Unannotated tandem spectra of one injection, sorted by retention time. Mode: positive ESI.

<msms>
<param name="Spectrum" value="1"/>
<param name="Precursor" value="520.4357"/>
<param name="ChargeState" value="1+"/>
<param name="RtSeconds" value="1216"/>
<peak_mz>503.3050 485.4281 465.3120 450.2180 298.8811 216.1320 184.9680 184.0441 123.0180 109.0460 105.1421 104.0930 103.0640 95.0991 86.0070 85.0580 81.0361 70.9370</peak_mz>
<i>27 5 5 4 4 4 26 100 7 4 16 58 16 5 5 9 4 4</i>
</msms>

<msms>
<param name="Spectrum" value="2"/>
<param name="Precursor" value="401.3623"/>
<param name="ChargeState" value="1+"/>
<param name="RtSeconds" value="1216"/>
<peak_mz>345.9500 345.1411 289.0911 57.0211</peak_mz>
<i>1 100 37 5</i>
</msms>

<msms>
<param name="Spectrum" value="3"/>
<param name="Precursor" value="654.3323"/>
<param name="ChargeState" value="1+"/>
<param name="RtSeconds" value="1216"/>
<peak_mz>637.8070 637.3190 586.0931 583.4760 581.3140 553.9951 525.2081 514.3101 513.3781 457.3500 401.3010 385.6580 358.0831 142.1761</peak_mz>
<i>2 27 1 1 46 2 10 3 92 100 10 1 1 1</i>
</msms>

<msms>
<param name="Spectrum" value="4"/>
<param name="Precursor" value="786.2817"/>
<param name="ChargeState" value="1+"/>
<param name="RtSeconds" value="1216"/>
<peak_mz>308.3200 290.1610 265.2860 197.1060 185.0490 184.0710 123.1241 121.0890 112.0691 109.1210 95.0991 85.1170 83.0361 80.9950 78.9650 71.0861 69.9411 69.0720</peak_mz>
<i>24 4 39 16 5 100 7 4 27 10 17 6 6 7 5 4 4 5</i>
</msms>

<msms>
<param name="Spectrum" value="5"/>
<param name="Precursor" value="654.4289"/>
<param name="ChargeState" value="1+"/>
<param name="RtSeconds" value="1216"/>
<peak_mz>637.3821 581.2490 525.1720 514.1490 513.3851 457.2581 401.2150 345.1630 142.1070</peak_mz>
<i>9 13 1 1 92 100 8 1 2</i>
</msms>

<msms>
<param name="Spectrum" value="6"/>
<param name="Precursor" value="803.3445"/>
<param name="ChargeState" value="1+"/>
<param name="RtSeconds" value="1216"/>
<peak_mz>621.5980 489.9871 414.2251 413.4100 308.3690 284.0361 282.2900 271.3270 270.3290 264.2541 252.2020 242.0881 224.0840 184.0750 97.0730 94.9631 81.0080 70.9610</peak_mz>
<i>15 6 8 23 7 8 95 50 38 7 10 7 6 100 8 11 6 6</i>
</msms>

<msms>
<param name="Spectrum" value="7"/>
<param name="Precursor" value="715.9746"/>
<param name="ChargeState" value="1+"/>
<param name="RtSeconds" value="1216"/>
<peak_mz>606.0180 591.9290 578.9750 564.8500 564.0020 542.9550 521.8090 514.8171 510.9410 483.9360 468.9460 441.8710 426.8430 425.7991 400.7630 399.7310 384.7960 356.8700</peak_mz>
<i>55 13 70 19 16 46 18 37 100 21 81 33 90 18 18 31 91 40</i>
</msms>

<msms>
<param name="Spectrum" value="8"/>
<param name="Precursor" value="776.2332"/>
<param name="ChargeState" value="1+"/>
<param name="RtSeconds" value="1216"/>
<peak_mz>716.0660 605.9791 578.9600 552.9860 542.8850 514.9630 514.5870 510.9060 468.8680 441.7780 428.9431 426.8600 384.7600 359.0510 356.7570 355.1150 299.0720 184.0460</peak_mz>
<i>47 34 52 20 56 27 21 97 51 24 20 61 48 39 26 100 38 44</i>
</msms>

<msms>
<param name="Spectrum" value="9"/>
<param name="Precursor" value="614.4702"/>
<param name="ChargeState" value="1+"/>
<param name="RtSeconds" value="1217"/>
<peak_mz>558.3240 515.0610 513.8331 513.3400 467.3800 457.3670 442.3050 439.7160 401.2890 382.8040 354.9240 341.1980 177.0520 133.0691 100.1141 89.0180 85.0230 70.9900</peak_mz>
<i>3 4 4 100 2 80 2 2 4 2 2 2 2 4 4 6 13 2</i>
</msms>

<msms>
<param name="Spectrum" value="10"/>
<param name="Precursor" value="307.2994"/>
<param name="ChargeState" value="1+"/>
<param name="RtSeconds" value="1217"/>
<peak_mz>307.2960 289.1660 251.0440 213.0670 209.0321 181.1270 135.0170 121.0030 109.0670 96.9360 95.1240 85.0700 83.0660 81.0000 71.0230 68.9570 58.9670 56.9880</peak_mz>
<i>100 4 15 7 7 6 6 18 6 7 11 4 13 8 5 5 4 13</i>
</msms>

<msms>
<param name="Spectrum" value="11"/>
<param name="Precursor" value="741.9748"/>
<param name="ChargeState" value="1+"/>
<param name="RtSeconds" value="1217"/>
<peak_mz>655.5980 619.1360 618.7930 576.6040 552.9910 536.8130 523.8270 521.1401 509.8420 494.9630 482.6741 467.6850 452.7170 425.4831 410.9650 382.4671 328.2851 286.2870</peak_mz>
<i>11 25 53 13 12 30 12 14 33 27 14 19 25 11 17 20 13 100</i>
</msms>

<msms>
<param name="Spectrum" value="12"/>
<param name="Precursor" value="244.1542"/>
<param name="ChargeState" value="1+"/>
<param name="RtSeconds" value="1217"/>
<peak_mz>233.8620 226.1640 216.0260 188.0660 180.1750 159.9720 157.8950 144.0370 142.0971 131.9740 129.9331 121.0151 112.0520 109.1400 97.1120 83.0090 72.9200 54.9301</peak_mz>
<i>4 7 11 6 5 29 5 4 4 4 9 10 6 4 3 100 27 64</i>
</msms>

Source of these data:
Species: Homo sapiens
MS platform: Orbitrap Eclipse
This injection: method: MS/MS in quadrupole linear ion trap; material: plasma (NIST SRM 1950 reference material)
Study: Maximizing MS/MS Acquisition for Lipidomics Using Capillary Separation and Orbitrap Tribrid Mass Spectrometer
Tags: lipidomics, nanoLC, tribrid instrument
Accession: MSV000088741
